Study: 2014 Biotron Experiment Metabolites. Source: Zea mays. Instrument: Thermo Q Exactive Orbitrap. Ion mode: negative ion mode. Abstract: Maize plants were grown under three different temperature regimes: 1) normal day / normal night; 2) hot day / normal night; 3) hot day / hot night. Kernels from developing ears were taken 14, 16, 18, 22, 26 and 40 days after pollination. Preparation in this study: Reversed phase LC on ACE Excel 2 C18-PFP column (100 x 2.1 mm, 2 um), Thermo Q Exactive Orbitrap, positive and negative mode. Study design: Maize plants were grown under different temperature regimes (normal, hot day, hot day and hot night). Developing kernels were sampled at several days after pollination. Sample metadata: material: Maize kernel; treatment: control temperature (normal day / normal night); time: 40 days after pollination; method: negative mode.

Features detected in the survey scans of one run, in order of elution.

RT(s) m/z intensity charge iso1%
159 151.0261 4.9e4 - -
161 96.9597 2.4e5 - -
162 111.0085 6.4e4 - -
162 139.0034 3.5e4 - -
163 136.8630 2.9e4 - -
164 111.0085 5.7e4 - -
164 205.0352 2.9e4 - -
164 139.0034 3.9e4 - -
167 111.0085 5.4e4 - -
168 201.9322 3.5e4 - -
168 134.8649 4.9e4 - -
168 139.0035 3.2e4 - -
169 204.0877 5.9e4 - -
170 111.0086 5.1e4 - -
171 99.0083 7.3e4 - -
172 96.9597 2.3e5 - -
172 78.9585 4.3e4 - -
174 111.0085 4.0e4 - -
174 100.0036 1.2e5 - -
174 264.8813 3.0e4 - -
175 136.9096 4.4e4 - -
175 112.9724 4.3e4 - -
176 111.0085 4.7e4 - -
178 88.9967 4.7e4 - -
179 289.0672 4.8e4 - -
180 243.0620 6.6e4 1 14
180 111.0085 4.3e4 - -
181 295.1034 9.9e4 - -
181 111.0085 4.4e4 - -
183 137.0355 8.0e4 - -
184 100.0036 1.2e5 - -
185 111.0085 4.3e4 - -
185 78.9585 3.9e4 - -
187 92.0066 1.5e5 - -
188 139.0035 3.6e4 - -
189 99.0083 6.9e4 - -
189 112.9533 2.9e4 - -
189 111.0085 4.3e4 - -
190 96.9597 2.2e5 - -
190 112.9724 4.0e4 - -
